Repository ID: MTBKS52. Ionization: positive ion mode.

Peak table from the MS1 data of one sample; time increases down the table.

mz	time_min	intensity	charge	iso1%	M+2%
159.971	6.76	1.4e1	-	-	-
112.961	6.77	1.9e1	-	-	-
112.017	6.78	3.9e1	-	-	-
186.959	6.79	4.2e1	-	-	-
169.978	6.79	1.8e1	-	-	-
143.963	6.79	1.8e1	-	-	-
201.014	6.80	1.4e1	-	-	-
156.967	6.80	1.2e1	-	-	-
111.522	6.81	1.1e1	-	-	-
115.963	6.82	2.0e1	-	-	-
241.889	6.82	1.2e1	-	-	-
102.093	6.83	1.8e1	-	-	-
111.985	6.85	2.8e1	-	-	-
303.888	6.85	1.1e1	-	-	-
182.982	6.86	1.7e1	-	-	-
112.516	6.87	8.1e0	-	-	-
131.968	6.89	8.2e0	-	-	-
186.962	6.91	5.4e1	-	-	-
114.976	6.92	1.3e1	-	-	-
102.094	6.94	2.6e1	-	-	-
117.961	6.94	1.1e1	-	-	-
130.016	6.95	8.1e0	-	-	-
112.962	6.98	1.7e1	-	-	-
114.970	6.98	9.8e0	-	-	-
557.164	6.99	2.7e1	-	-	-
117.970	6.99	8.1e0	-	-	-
186.962	7.00	4.5e1	-	-	-
185.988	7.00	8.1e0	-	-	-
100.507	7.01	1.3e1	-	-	-
158.001	7.01	1.2e1	-	-	-
169.979	7.02	1.7e1	-	-	-
241.892	7.02	1.4e1	-	-	-
497.160	7.03	4.3e1	-	-	-
143.966	7.03	1.5e1	-	-	-
111.521	7.03	1.3e1	-	-	-
171.993	7.04	1.6e1	-	-	-
184.987	7.04	8.2e0	-	-	-
117.938	7.04	8.1e0	-	-	-
113.021	7.04	9.3e0	-	-	-
236.955	7.04	9.1e0	-	-	-
330.081	7.07	1.7e1	-	-	-
100.015	7.07	7.1e0	-	-	-
176.975	7.07	7.1e0	-	-	-
171.998	7.08	1.1e1	-	-	-
112.963	7.09	1.4e1	-	-	-
186.964	7.11	4.2e1	-	-	-
303.886	7.11	8.1e0	-	-	-
149.955	7.12	8.1e0	-	-	-
139.025	7.12	8.0e0	-	-	-
135.119	7.15	2.6e1	-	-	-
692.369	7.15	2.5e1	-	-	-
424.155	7.15	1.3e1	-	-	-
374.297	7.15	5.3e1	-	-	-
257.192	7.15	5.2e1	-	-	-
307.092	7.15	4.8e1	-	-	-
360.275	7.15	4.5e1	-	-	-
213.153	7.15	3.8e1	-	-	-
235.176	7.15	3.5e1	-	-	-
159.121	7.15	3.3e1	-	-	-
387.154	7.15	3.0e1	-	-	-
716.381	7.15	2.4e1	-	-	-
133.103	7.15	2.2e1	-	-	-
1094.560	7.15	2.1e1	-	-	-
239.190	7.15	9.1e0	-	-	-
715.391	7.16	6.0e1	-	-	-
311.231	7.16	2.9e1	-	-	-
267.073	7.17	4.2e1	-	-	-
681.436	7.17	3.2e1	-	-	-
382.160	7.17	2.3e1	-	-	-
163.042	7.17	1.0e1	-	-	-
558.184	7.19	1.3e1	-	-	-
675.235	7.21	2.1e1	-	-	-
100.508	7.21	1.6e1	-	-	-
159.966	7.21	1.3e1	-	-	-
142.964	7.24	1.2e1	-	-	-
110.021	7.25	2.8e1	-	-	-
182.996	7.26	1.6e1	-	-	-
186.960	7.28	5.9e1	-	-	-
112.018	7.28	4.3e1	-	-	-
154.999	7.28	2.7e1	-	-	-
159.970	7.28	1.6e1	-	-	-
143.966	7.30	1.5e1	-	-	-
115.966	7.31	2.4e1	1	10	-
241.889	7.31	2.1e1	-	-	-
139.988	7.31	1.8e1	-	-	-
156.970	7.31	1.3e1	-	-	-
185.982	7.31	1.2e1	-	-	-
165.988	7.31	9.5e0	-	-	-
145.958	7.36	7.1e0	-	-	-
112.962	7.37	1.9e1	-	-	-
169.981	7.37	1.7e1	-	-	-
111.524	7.38	1.2e1	-	-	-
158.006	7.38	1.1e1	-	-	-
171.999	7.39	1.4e1	-	-	-
117.932	7.39	8.1e0	-	-	-
137.988	7.41	8.6e0	-	-	-
115.970	7.42	2.3e1	-	-	-
100.510	7.42	2.0e1	-	-	-
117.963	7.43	1.6e1	-	-	-
155.001	7.44	3.2e1	-	-	-
130.007	7.44	8.1e0	-	-	-
185.982	7.44	7.4e0	-	-	-
141.000	7.45	1.1e1	-	-	-
241.884	7.46	2.1e1	-	-	-
110.524	7.47	8.1e0	-	-	-
165.990	7.47	7.1e0	-	-	-
171.994	7.48	1.6e1	-	-	-
158.005	7.49	1.6e1	-	-	-
117.942	7.49	1.2e1	-	-	-
147.118	7.51	2.5e1	-	-	-
114.971	7.52	1.2e1	-	-	-
154.997	7.54	3.0e1	-	-	-
102.091	7.54	1.7e1	-	-	-
114.974	7.54	1.0e1	-	-	-
139.986	7.56	1.5e1	-	-	-
149.948	7.56	8.2e0	-	-	-
135.119	7.58	3.2e1	-	-	-
596.309	7.58	2.1e1	-	-	-
384.162	7.58	1.4e1	-	-	-
767.341	7.58	1.0e1	-	-	-
196.147	7.59	4.2e1	-	-	-
362.294	7.59	3.5e1	-	-	-
696.401	7.59	2.2e1	-	-	-
768.348	7.59	1.8e1	-	-	-
363.309	7.59	1.3e1	-	-	-
351.150	7.59	1.3e1	-	-	-
121.107	7.59	9.8e0	-	-	-
125.094	7.59	9.2e0	-	-	-
267.075	7.59	5.1e1	-	-	-
367.162	7.59	3.9e1	-	-	-
685.458	7.59	3.5e1	-	-	-
348.281	7.59	3.1e1	-	-	-
133.105	7.59	2.9e1	-	-	-
259.214	7.59	2.1e1	-	-	-
151.113	7.59	1.9e1	-	-	-
165.128	7.59	1.2e1	-	-	-
389.169	7.60	3.4e1	-	-	-
150.135	7.60	1.4e1	-	-	-
139.988	7.64	2.3e1	-	-	-
182.992	7.64	1.9e1	-	-	-
154.997	7.64	2.6e1	-	-	-
112.967	7.64	1.4e1	-	-	-
115.967	7.65	2.3e1	-	-	-
182.987	7.66	2.3e1	-	-	-
258.890	7.66	1.1e1	-	-	-
114.977	7.66	8.7e0	-	-	-
102.095	7.67	1.7e1	-	-	-
111.519	7.67	1.2e1	-	-	-
145.927	7.67	9.1e0	-	-	-
309.111	7.69	1.9e1	-	-	-
169.984	7.69	1.4e1	-	-	-
107.091	7.69	9.2e0	-	-	-
137.135	7.70	3.4e1	-	-	-
749.327	7.70	3.0e1	-	-	-
135.121	7.70	2.5e1	-	-	-
121.106	7.70	2.0e1	-	-	-
452.230	7.70	1.7e1	-	-	-
480.246	7.70	1.5e1	-	-	-
250.077	7.70	7.8e0	-	-	-
119.087	7.70	2.8e1	-	-	-
100.509	7.70	1.9e1	-	-	-
140.995	7.70	7.1e0	-	-	-
184.990	7.72	1.5e1	-	-	-
113.018	7.72	9.1e0	-	-	-
114.968	7.73	1.7e1	-	-	-
159.968	7.74	1.0e1	-	-	-
158.008	7.75	2.1e1	-	-	-
275.891	7.75	7.1e0	-	-	-
100.512	7.76	2.3e1	-	-	-
140.962	7.78	7.1e0	-	-	-
111.524	7.79	1.8e1	-	-	-
102.090	7.79	1.7e1	-	-	-
114.975	7.79	8.7e0	-	-	-
154.997	7.80	2.8e1	-	-	-
102.028	7.81	9.1e0	-	-	-
112.519	7.81	8.1e0	-	-	-
112.954	7.84	1.4e1	-	-	-
114.971	7.85	1.6e1	-	-	-
100.011	7.85	7.1e0	-	-	-
100.512	7.86	1.4e1	-	-	-
186.962	7.88	4.7e1	-	-	-
139.989	7.88	1.8e1	-	-	-
144.991	7.89	8.6e0	-	-	-
156.969	7.90	8.9e0	-	-	-
243.887	7.90	8.1e0	-	-	-
138.985	7.90	7.1e0	-	-	-
117.936	7.91	9.1e0	-	-	-
680.280	7.92	2.7e1	-	-	-
112.959	7.92	1.9e1	-	-	-
487.268	7.92	1.1e1	-	-	-
283.246	7.93	3.3e1	-	-	-
505.288	7.93	2.9e1	1	28	-
531.303	7.94	4.5e1	-	-	-
513.288	7.94	2.3e1	-	-	-
682.291	7.94	1.5e1	-	-	-
566.312	7.94	1.0e1	-	-	-
140.999	7.94	9.1e0	-	-	-
301.257	7.95	6.1e1	-	-	-
568.335	7.95	3.5e1	-	-	-
513.296	7.95	1.9e1	-	-	-
241.894	7.95	1.5e1	-	-	-
114.968	7.95	1.5e1	-	-	-
127.968	7.95	7.1e0	-	-	-
640.267	7.96	2.0e1	-	-	-
636.240	7.97	2.8e1	-	-	-
299.245	7.97	2.7e1	-	-	-
201.008	7.97	1.1e1	-	-	-
111.983	7.97	3.3e1	-	-	-
637.253	7.97	8.1e0	-	-	-
143.962	7.98	1.4e1	-	-	-
236.945	7.99	1.3e1	-	-	-
154.997	8.00	2.6e1	-	-	-
100.510	8.00	2.1e1	-	-	-
111.522	8.00	1.5e1	-	-	-
102.093	8.01	1.9e1	-	-	-
169.985	8.01	1.6e1	-	-	-
112.519	8.03	1.1e1	-	-	-
128.957	8.03	5.6e1	-	-	-
557.170	8.05	1.2e1	-	-	-
114.979	8.05	9.1e0	-	-	-
112.522	8.07	1.1e1	-	-	-
143.047	8.08	1.0e1	-	-	-
201.008	8.08	1.8e1	-	-	-
111.518	8.09	1.6e1	-	-	-
186.961	8.11	5.8e1	-	-	-
115.971	8.11	2.2e1	-	-	-
145.938	8.14	1.7e1	-	-	-
153.983	8.14	8.1e0	-	-	-
154.998	8.15	2.6e1	-	-	-
115.965	8.15	2.3e1	-	-	-
159.966	8.18	1.6e1	-	-	-
112.018	8.19	5.1e1	1	16	-
102.020	8.19	8.1e0	-	-	-
182.986	8.19	2.2e1	-	-	-
100.009	8.19	7.1e0	-	-	-
258.894	8.21	1.2e1	-	-	-
171.995	8.23	1.2e1	-	-	-
303.898	8.23	7.7e0	-	-	-
169.982	8.24	1.8e1	-	-	-
156.977	8.24	1.4e1	-	-	-
117.963	8.24	1.3e1	-	-	-
111.987	8.24	2.7e1	-	-	-
102.092	8.24	1.7e1	-	-	-
143.958	8.24	1.5e1	-	-	-
113.017	8.25	9.1e0	-	-	-
100.015	8.25	8.1e0	-	-	-
156.969	8.26	1.6e1	-	-	-
228.200	8.27	3.2e1	-	-	-
158.006	8.30	1.5e1	-	-	-
130.004	8.30	9.1e0	-	-	-
100.508	8.32	2.1e1	-	-	-
145.934	8.32	1.5e1	-	-	-
184.989	8.32	1.2e1	-	-	-
102.093	8.33	1.5e1	-	-	-
182.985	8.34	2.9e1	-	-	-
113.012	8.36	1.4e1	-	-	-
114.975	8.36	1.2e1	-	-	-
131.968	8.37	8.1e0	-	-	-
137.986	8.38	1.0e1	-	-	-
158.001	8.39	1.9e1	-	-	-
158.155	8.39	1.5e1	-	-	-
107.079	8.39	8.8e0	-	-	-
295.228	8.40	1.3e1	-	-	-
113.018	8.40	1.1e1	-	-	-
143.961	8.42	1.7e1	-	-	-
158.011	8.44	1.8e1	-	-	-
111.522	8.44	1.7e1	-	-	-
111.985	8.45	2.2e1	-	-	-
153.986	8.46	7.4e0	-	-	-
130.018	8.46	9.1e0	-	-	-
199.987	8.47	9.1e0	-	-	-
141.001	8.47	9.1e0	-	-	-
130.967	8.49	4.6e1	-	-	-
184.989	8.49	1.7e1	-	-	-
169.979	8.49	1.6e1	-	-	-
100.510	8.51	2.9e1	-	-	-
145.935	8.51	2.2e1	-	-	-
142.983	8.51	1.1e1	-	-	-
186.964	8.52	4.9e1	-	-	-
100.513	8.53	2.2e1	-	-	-
140.997	8.54	9.1e0	-	-	-
149.954	8.54	8.1e0	-	-	-
184.982	8.55	1.9e1	-	-	-
165.987	8.55	7.1e0	-	-	-
102.094	8.58	1.6e1	-	-	-
111.518	8.59	1.9e1	-	-	-
100.010	8.59	7.1e0	-	-	-
201.006	8.60	1.7e1	-	-	-
100.510	8.61	2.8e1	-	-	-
158.003	8.61	1.5e1	-	-	-
172.001	8.62	1.6e1	-	-	-
169.986	8.63	1.7e1	-	-	-
187.974	8.63	9.1e0	-	-	-
144.985	8.63	8.1e0	-	-	-
241.892	8.64	2.0e1	-	-	-
143.963	8.64	1.5e1	-	-	-
186.965	8.65	4.7e1	-	-	-
111.986	8.65	3.0e1	-	-	-
111.522	8.67	1.8e1	-	-	-
142.965	8.67	1.1e1	-	-	-
113.062	8.67	9.1e0	-	-	-
102.016	8.67	8.1e0	-	-	-
140.998	8.68	7.1e0	-	-	-
113.017	8.70	1.1e1	-	-	-
182.987	8.71	2.1e1	-	-	-
102.092	8.71	1.7e1	-	-	-
117.966	8.71	1.1e1	-	-	-
303.891	8.72	1.1e1	-	-	-
258.886	8.72	1.0e1	-	-	-
145.967	8.72	7.1e0	-	-	-
169.981	8.74	2.2e1	-	-	-
149.955	8.74	9.1e0	-	-	-
115.970	8.75	2.1e1	-	-	-
130.011	8.76	8.1e0	-	-	-
158.000	8.77	1.4e1	-	-	-
111.983	8.78	2.7e1	-	-	-
158.010	8.78	1.7e1	-	-	-
112.521	8.78	1.1e1	-	-	-
130.970	8.79	5.7e1	-	-	-
102.096	8.79	1.3e1	-	-	-
115.965	8.84	2.4e1	-	-	-
171.996	8.84	1.2e1	-	-	-
156.968	8.84	1.0e1	-	-	-
111.522	8.86	2.1e1	-	-	-
142.960	8.86	8.1e0	-	-	-
143.960	8.87	1.6e1	-	-	-
275.206	8.89	4.5e1	-	-	-
100.014	8.89	1.1e1	-	-	-
141.001	8.90	1.3e1	-	-	-
102.090	8.90	1.2e1	-	-	-
334.243	8.90	1.2e1	-	-	-
110.022	8.92	3.7e1	-	-	-
199.993	8.92	8.1e0	-	-	-
139.991	8.94	2.7e1	-	-	-
184.989	8.94	1.7e1	-	-	-
149.955	8.94	1.0e1	-	-	-
143.960	8.95	1.7e1	-	-	-
114.971	8.96	1.7e1	-	-	-
112.963	8.96	1.6e1	-	-	-
201.007	8.96	1.5e1	-	-	-
113.017	8.98	1.2e1	-	-	-
117.935	8.99	7.1e0	-	-	-
138.986	9.01	7.1e0	-	-	-
100.511	9.02	3.0e1	-	-	-
258.895	9.02	1.7e1	-	-	-
158.004	9.05	1.2e1	-	-	-
100.019	9.05	8.8e0	-	-	-
139.989	9.06	2.6e1	-	-	-
169.979	9.06	1.9e1	-	-	-
145.938	9.06	1.7e1	-	-	-
153.987	9.08	9.1e0	-	-	-
102.092	9.09	1.5e1	-	-	-
101.073	9.09	9.9e0	-	-	-
124.962	9.09	7.1e0	-	-	-
369.171	9.10	2.9e1	-	-	-
171.998	9.10	1.3e1	-	-	-
790.401	9.11	3.1e1	-	-	-
115.967	9.11	2.8e1	-	-	-
796.358	9.11	9.3e0	-	-	-
267.126	9.12	6.0e1	-	-	-
486.112	9.12	4.3e1	-	-	-
106.076	9.12	1.9e1	-	-	-
155.978	9.12	7.1e0	-	-	-
112.519	9.12	1.1e1	-	-	-
475.278	9.13	2.1e1	-	-	-
145.935	9.13	1.1e1	-	-	-
149.957	9.15	1.1e1	-	-	-
126.964	9.15	1.0e1	-	-	-
186.961	9.16	5.2e1	-	-	-
159.968	9.16	1.6e1	-	-	-
391.297	9.17	1.1e1	-	-	-
111.986	9.19	3.1e1	-	-	-
258.893	9.19	1.6e1	-	-	-
199.991	9.19	7.1e0	-	-	-
201.006	9.20	1.4e1	-	-	-
143.966	9.21	1.7e1	-	-	-
110.022	9.23	3.1e1	-	-	-
387.181	9.23	2.5e1	-	-	-
139.991	9.23	3.2e1	-	-	-
112.522	9.23	1.2e1	-	-	-
147.969	9.23	8.1e0	-	-	-
241.891	9.24	1.9e1	-	-	-
158.002	9.25	1.2e1	-	-	-
110.019	9.27	3.3e1	-	-	-
182.987	9.27	2.3e1	-	-	-
186.960	9.28	4.4e1	-	-	-
159.970	9.28	1.6e1	-	-	-
101.070	9.28	7.1e0	-	-	-
111.523	9.29	1.9e1	-	-	-
102.092	9.29	1.0e1	-	-	-
113.020	9.30	1.2e1	-	-	-
111.982	9.32	2.2e1	-	-	-
171.997	9.32	1.4e1	-	-	-
115.967	9.33	2.7e1	-	-	-
159.975	9.33	1.7e1	-	-	-
158.004	9.33	1.7e1	-	-	-
111.524	9.34	1.4e1	-	-	-
241.895	9.34	2.7e1	-	-	-
140.997	9.36	1.2e1	-	-	-
169.982	9.45	2.0e1	-	-	-
